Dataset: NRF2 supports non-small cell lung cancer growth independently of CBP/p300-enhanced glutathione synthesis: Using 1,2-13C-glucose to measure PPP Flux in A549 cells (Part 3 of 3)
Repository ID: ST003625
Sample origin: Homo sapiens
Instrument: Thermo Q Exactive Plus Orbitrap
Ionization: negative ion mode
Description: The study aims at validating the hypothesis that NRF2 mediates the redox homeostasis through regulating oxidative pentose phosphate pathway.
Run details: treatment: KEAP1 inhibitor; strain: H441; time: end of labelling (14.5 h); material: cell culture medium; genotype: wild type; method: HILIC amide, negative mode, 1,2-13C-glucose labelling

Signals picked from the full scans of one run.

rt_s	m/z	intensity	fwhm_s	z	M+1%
58	132.899	9.6e4	2	-	-
58	441.252	9.5e4	2	-	-
58	194.997	8.4e4	3	-	-
58	126.904	1.1e6	3	-	-
58	630.485	1.1e6	2	1	36
58	410.222	6.9e5	3	1	20
58	186.113	4.8e5	3	-	-
58	375.042	4.8e5	4	-	-
58	225.007	4.7e5	5	-	-
58	539.505	4.5e5	2	1	27
58	63.808	3.2e5	3	-	-
58	155.070	3.2e5	2	-	-
58	315.254	3.2e5	3	-	-
58	393.268	2.6e5	2	-	-
58	390.848	2.5e5	3	-	-
58	413.222	1.7e5	3	-	-
58	353.210	1.7e5	3	-	-
58	295.155	1.6e5	3	-	-
58	187.097	1.6e5	3	-	-
58	523.332	1.5e5	2	-	-
58	346.872	1.4e5	9	-	-
58	505.049	1.4e5	2	-	-
58	345.032	1.4e5	2	-	-
58	493.183	1.3e5	3	-	-
58	217.042	1.2e5	2	-	-
58	449.045	1.2e5	2	-	-
58	105.988	8.4e4	3	-	-
58	588.232	8.4e4	2	-	-
58	253.217	4.3e5	3	1	21
58	193.090	3.3e5	3	-	-
58	207.139	1.9e5	3	-	-
58	285.065	1.9e5	3	-	-
58	88.969	1.7e5	3	-	-
58	495.300	1.6e5	2	-	-
58	87.007	1.2e5	11	-	-
58	538.411	1.0e5	3	-	-
58	177.091	1.0e5	2	-	-
58	461.294	8.3e4	2	-	-
59	337.236	8.8e5	3	-	-
59	277.144	5.5e5	3	1	28
59	301.238	4.5e5	3	-	-
59	433.012	2.8e5	3	-	-
59	357.014	2.5e5	3	-	-
59	511.473	2.2e5	2	-	-
59	203.110	2.1e5	3	-	-
59	235.134	1.9e5	3	-	-
59	375.258	1.4e5	3	-	-
59	434.012	1.4e5	1	-	-
59	99.925	1.3e5	6	-	-
59	128.034	1.1e5	5	-	-
59	197.118	8.2e4	1	-	-
59	211.097	7.9e4	5	-	-
59	315.058	1.1e6	2	1	20
59	299.044	1.0e6	3	-	-
59	237.149	8.2e5	3	1	17
59	301.023	2.4e5	3	-	-
59	327.254	1.2e5	3	-	-
59	383.190	1.2e5	3	-	-
59	173.081	8.8e4	4	-	-
59	101.023	9.6e5	2	-	-
59	390.204	2.9e5	2	1	27
59	492.181	2.8e5	3	-	-
59	323.190	1.7e5	3	-	-
59	221.103	1.3e5	2	-	-
59	248.847	5.5e5	9	-	-
59	317.212	4.2e5	3	-	-
59	171.102	4.1e5	5	-	-
59	387.229	2.1e5	2	-	-
59	378.054	1.5e5	3	-	-
59	188.971	1.4e5	2	-	-
59	294.982	1.3e5	6	-	-
59	166.050	1.2e5	2	-	-
59	235.170	1.2e5	3	-	-
59	305.010	7.7e4	5	-	-
60	207.012	6.1e5	3	-	-
60	158.060	3.9e5	2	-	-
60	156.000	2.8e5	14	-	-
60	267.233	2.2e5	4	-	-
60	305.082	1.9e5	2	-	-
60	433.317	1.9e5	3	-	-
60	145.050	1.5e5	6	-	-
60	528.070	1.5e5	2	-	-
60	280.115	1.5e5	3	-	-
60	317.055	1.4e5	3	-	-
60	514.018	1.4e5	1	-	-
60	173.957	1.2e5	6	-	-
60	421.155	1.1e5	2	-	-
60	117.927	8.6e5	10	1	12
60	454.052	4.6e5	3	1	32
60	593.130	1.7e5	2	-	-
60	427.032	1.6e5	2	-	-
60	445.200	1.4e5	3	-	-
60	152.034	1.2e5	2	-	-
60	225.186	1.1e5	13	-	-
60	333.220	3.6e5	3	1	21
60	118.926	2.3e5	9	-	-
60	165.022	1.7e5	12	-	-
60	304.079	1.2e5	3	-	-
60	421.281	1.0e5	3	-	-
60	112.014	9.8e4	23	-	-
60	351.035	8.3e4	2	-	-
60	250.981	8.1e4	5	-	-
60	429.030	7.1e4	2	-	-
60	277.181	6.8e5	3	1	20
60	213.185	3.2e5	6	-	-
60	448.174	2.5e5	2	1	31
60	162.055	1.9e5	3	-	-
60	239.092	1.6e5	3	-	-
60	283.229	1.1e5	8	-	-
61	114.933	4.5e5	9	-	-
61	199.006	2.9e5	3	-	-
61	326.140	1.4e5	3	-	-
61	295.228	1.3e5	3	-	-
61	198.113	1.0e5	3	-	-
61	178.842	8.7e4	2	-	-
61	199.170	7.3e5	4	1	15
61	249.149	1.5e5	3	-	-
61	248.952	1.4e5	9	-	-
61	169.086	1.1e5	7	-	-
61	231.124	1.1e5	3	-	-
61	192.911	8.5e4	6	-	-
61	138.019	9.0e5	3	1	6
61	440.000	2.1e5	3	1	23
61	316.188	1.4e5	3	-	-
61	116.971	8.0e4	5	-	-
61	180.839	7.5e4	12	-	-
61	211.046	6.4e5	3	-	-
61	137.023	2.4e5	3	-	-
61	208.046	1.4e5	2	-	-
61	505.135	1.3e5	2	-	-
61	168.029	1.2e5	1	-	-
61	449.312	8.9e4	3	-	-
61	386.161	8.2e4	2	-	-
61	212.045	7.8e4	2	-	-
62	269.212	1.2e6	3	1	20
62	149.009	7.7e5	3	-	-
62	226.060	6.5e5	3	1	17
62	248.080	1.8e5	2	-	-
62	377.004	1.4e5	4	-	-
62	304.035	1.2e5	2	-	-
62	277.016	1.1e5	3	-	-
62	150.008	9.0e4	2	-	-
62	279.013	7.3e4	2	-	-
62	127.000	9.7e5	13	-	-
62	263.165	6.3e5	4	1	22
62	242.038	4.0e5	2	-	-
62	243.036	2.9e5	3	-	-
62	405.250	2.3e5	2	-	-
62	301.023	2.2e5	2	-	-
62	287.045	2.2e5	2	-	-
62	301.006	1.8e5	5	-	-
62	123.901	1.7e5	12	-	-
62	154.946	1.6e5	7	-	-
62	125.899	9.0e4	3	-	-
62	173.081	8.5e4	3	-	-
62	380.033	1.3e6	3	1	25
62	447.135	7.5e5	3	1	20
62	249.100	5.7e5	6	-	-
62	135.044	4.8e5	3	-	-
62	159.065	4.0e5	4	-	-
62	300.026	3.3e5	3	-	-
62	144.044	2.9e5	2	-	-
62	253.123	1.7e5	3	-	-
62	549.182	1.2e5	2	-	-
62	214.087	8.4e4	2	-	-
62	227.004	8.2e4	3	-	-
62	125.990	7.1e4	1	-	-
63	337.906	5.4e5	65	-	-
63	353.014	4.6e5	3	1	27
63	185.154	3.8e5	105	-	-
63	119.946	2.1e5	8	-	-
63	532.029	2.0e5	2	-	-
63	213.055	2.0e5	3	-	-
63	301.060	1.7e5	3	-	-
63	301.213	1.4e5	2	-	-
63	173.003	1.2e5	7	-	-
63	171.011	7.7e4	3	-	-
63	151.039	7.8e5	3	1	11
63	82.953	3.7e5	3	-	-
63	253.144	2.1e5	3	-	-
63	209.969	1.7e5	3	-	-
63	255.196	1.3e5	4	-	-
63	318.204	1.1e5	2	-	-
63	136.016	1.0e5	2	-	-
63	408.224	9.2e4	3	-	-
63	96.959	6.9e5	3	-	-
63	208.934	5.5e5	7	-	-
63	315.229	3.8e5	3	1	22
63	339.904	2.9e5	21	-	-
63	150.001	2.0e5	2	-	-
63	311.223	1.9e5	4	-	-
63	84.950	1.5e5	3	-	-
63	456.031	1.5e5	3	-	-
63	221.154	1.4e5	3	-	-
63	249.002	1.0e5	2	-	-
63	167.931	8.4e4	3	-	-
63	329.153	8.0e4	2	-	-
63	255.087	7.3e4	4	-	-
63	257.176	1.7e5	3	-	-
63	236.105	1.6e5	3	-	-
63	180.033	1.0e5	2	-	-
63	146.024	8.7e4	8	-	-
63	130.956	8.1e4	6	-	-
64	356.172	3.6e5	3	1	21
64	232.924	1.6e5	7	-	-
64	121.943	8.8e4	7	-	-
64	193.086	8.6e4	4	-	-
64	211.097	7.9e4	3	-	-
64	256.961	7.3e4	7	-	-
64	394.844	7.1e4	14	-	-
64	143.070	2.6e5	12	-	-
64	180.102	2.5e5	3	-	-
64	446.172	2.4e5	3	-	-
64	195.905	2.1e5	7	-	-
64	313.931	1.9e5	6	-	-
64	227.165	1.8e5	4	-	-
64	441.301	1.2e5	2	-	-
64	176.842	1.1e5	16	-	-
64	112.039	9.4e4	10	-	-
64	349.196	8.9e4	3	-	-
64	449.150	8.8e4	2	-	-
64	135.970	9.9e5	3	-	-
64	271.228	5.5e5	4	1	20
64	171.138	4.8e5	16	1	13
64	383.176	2.8e5	3	-	-
64	347.199	2.5e5	3	-	-
64	210.931	2.4e5	6	-	-
64	241.181	2.1e5	3	-	-
64	385.173	1.7e5	3	-	-
64	127.075	1.3e5	17	-	-
64	466.266	9.6e4	2	-	-
64	312.172	7.7e4	4	-	-
65	194.905	1.3e6	8	-	-
65	272.883	1.9e5	5	-	-
65	314.930	7.3e4	4	-	-
65	62.243	3.1e5	148	-	-
65	267.160	1.8e5	3	-	-
65	164.034	8.1e4	3	-	-
65	229.144	7.3e4	5	-	-
66	127.000	8.5e5	1	-	-
66	146.907	1.5e5	4	-	-
66	463.292	8.4e4	4	-	-
66	119.016	1.1e6	5	-	-
66	132.867	2.9e5	11	-	-
66	110.975	1.5e5	4	-	-
66	148.969	1.5e5	8	-	-
66	143.990	1.3e5	7	-	-
66	248.948	1.3e5	12	-	-
66	604.851	1.1e5	4	-	-
66	478.230	9.2e4	2	-	-
66	283.191	8.6e4	5	-	-
66	143.020	7.4e4	9	-	-
67	194.855	2.9e5	4	-	-
67	245.895	2.5e5	3	-	-
67	415.234	1.8e5	3	-	-
67	182.045	1.2e5	4	-	-
67	365.980	1.2e5	4	-	-
67	221.082	9.1e4	5	-	-
67	216.880	7.5e4	3	-	-
67	316.921	7.2e4	2	-	-
67	221.874	4.8e5	3	-	-
67	129.990	3.5e5	5	-	-
67	231.944	1.5e5	3	-	-
67	517.977	1.2e5	3	1	38
67	62.984	1.1e5	5	-	-
67	159.886	9.2e4	3	-	-
67	150.055	8.6e4	2	-	-
67	195.855	8.0e4	3	-	-
67	307.155	7.6e4	3	-	-
67	243.899	7.1e5	3	-	-
67	240.902	2.5e5	3	-	-
67	200.129	1.8e5	2	-	-
67	63.991	1.7e5	2	-	-
67	248.894	1.6e5	2	-	-
67	287.198	1.2e5	3	-	-
68	259.166	5.7e5	3	1	17
68	115.919	2.1e5	3	-	-
68	159.918	1.1e5	3	-	-
68	132.995	8.7e4	4	-	-
68	197.852	7.8e4	4	-	-
68	137.891	7.3e4	2	-	-
68	227.931	7.1e4	2	-	-
68	353.049	7.9e5	3	1	23
68	223.872	3.3e5	3	-	-
68	162.913	2.1e5	3	-	-
68	135.894	1.8e5	5	-	-
68	199.145	1.7e5	3	-	-
68	302.985	1.6e5	4	-	-
68	245.150	1.3e5	3	-	-
68	198.850	1.1e5	4	-	-
68	606.851	1.0e5	6	-	-
68	313.239	9.1e4	7	-	-
68	229.919	8.5e4	2	-	-
68	219.977	8.1e4	5	-	-
68	319.003	7.6e4	2	-	-
68	132.899	7.3e4	5	-	-
68	315.254	8.3e5	2	1	16
68	136.891	4.2e5	6	-	-
68	196.853	2.9e5	4	-	-
68	464.083	1.5e5	2	-	-
68	562.874	1.3e5	4	-	-
68	378.250	9.3e4	3	-	-
68	277.111	7.6e4	2	-	-
68	560.876	2.5e5	4	-	-
69	458.010	5.5e5	2	1	37
69	295.078	8.1e4	2	-	-
69	401.088	5.1e5	2	1	23
69	199.133	2.2e5	7	-	-
69	253.144	2.1e5	3	-	-
69	239.032	1.5e5	3	-	-
69	162.939	1.3e5	6	-	-
69	159.914	1.1e5	11	-	-
69	122.024	9.7e4	4	-	-
69	289.024	7.5e4	3	-	-
69	143.107	9.5e5	4	1	8
69	226.006	4.2e5	3	1	14
69	243.018	3.0e5	3	-	-
69	278.995	2.2e5	3	-	-
69	307.013	1.9e5	2	1	17
69	213.149	1.9e5	8	-	-
69	387.254	1.7e5	3	-	-
69	165.128	8.6e4	2	-	-
69	125.899	7.5e4	4	-	-
69	262.989	7.1e4	7	-	-
69	227.004	3.6e5	3	-	-
69	242.007	3.1e5	2	-	-
69	382.012	1.8e5	2	1	34
69	308.011	1.7e5	2	-	-
69	221.118	1.0e5	2	-	-
69	147.962	9.3e4	9	-	-
69	227.041	7.6e4	3	-	-
70	249.100	5.3e5	6	-	-
70	167.019	2.4e5	2	-	-
70	303.040	1.5e5	2	-	-
70	82.040	1.3e5	10	-	-
70	329.099	7.7e4	4	-	-
70	211.058	7.1e4	3	-	-
70	302.055	1.4e5	19	-	-
70	280.992	1.1e5	3	-	-
70	120.019	8.7e4	4	-	-
70	214.033	8.3e4	3	-	-
71	151.042	1.9e5	3	-	-
71	187.133	7.7e4	7	-	-
71	60.019	2.0e5	1	-	-
71	320.100	8.2e4	3	-	-
71	237.950	7.2e4	3	-	-
71	146.907	1.7e5	3	-	-
71	61.019	1.5e5	7	-	-
71	105.045	1.1e5	4	-	-
71	135.970	1.2e6	2	-	-
71	127.000	8.6e5	2	-	-
71	116.971	1.1e5	1	-	-
71	107.043	1.1e5	4	-	-
71	285.207	7.8e4	6	-	-
72	248.846	5.1e5	6	-	-
72	248.998	1.0e5	5	-	-
72	129.091	1.1e6	1	-	-
72	133.991	2.0e5	3	-	-
72	248.952	1.5e5	7	-	-
72	60.001	1.4e5	4	-	-
72	60.019	2.5e5	3	-	-
72	201.113	1.1e5	2	-	-
72	157.005	1.0e5	14	-	-
72	90.018	7.9e4	7	-	-
73	115.002	5.8e5	3	-	-
73	95.951	2.4e5	4	-	-
73	166.061	8.0e4	2	-	-
73	119.016	1.1e6	6	-	-
73	127.000	9.5e5	2	-	-
73	127.947	1.9e5	3	-	-
73	83.024	8.1e5	22	-	-
73	312.172	7.6e4	6	-	-
73	149.023	7.2e4	10	-	-
73	94.994	2.2e5	2	-	-
73	112.954	1.9e5	5	-	-
73	270.208	1.3e5	2	-	-
73	258.002	1.3e5	2	-	-
73	460.104	7.4e4	3	-	-
74	267.090	8.9e5	67	1	11
74	305.082	2.1e5	6	-	-
74	192.911	1.2e5	4	-	-
74	94.029	1.0e5	2	-	-
74	215.165	1.0e5	2	-	-
74	314.995	9.3e4	15	-	-
74	273.883	9.0e4	2	-	-
74	196.903	7.5e4	2	-	-
74	103.039	7.4e4	10	-	-
74	227.128	7.7e4	8	-	-
74	208.072	7.5e4	7	-	-
74	265.075	8.6e5	67	-	-
74	249.100	5.1e5	9	-	-
74	433.017	3.3e5	1	-	-
74	295.155	2.3e5	2	-	-
74	358.151	1.7e5	1	-	-
74	415.095	1.6e5	1	-	-
74	507.057	1.5e5	2	-	-
74	354.086	1.5e5	7	-	-
74	147.011	1.4e5	5	-	-
74	429.079	1.2e5	1	-	-
74	152.985	1.0e5	2	-	-
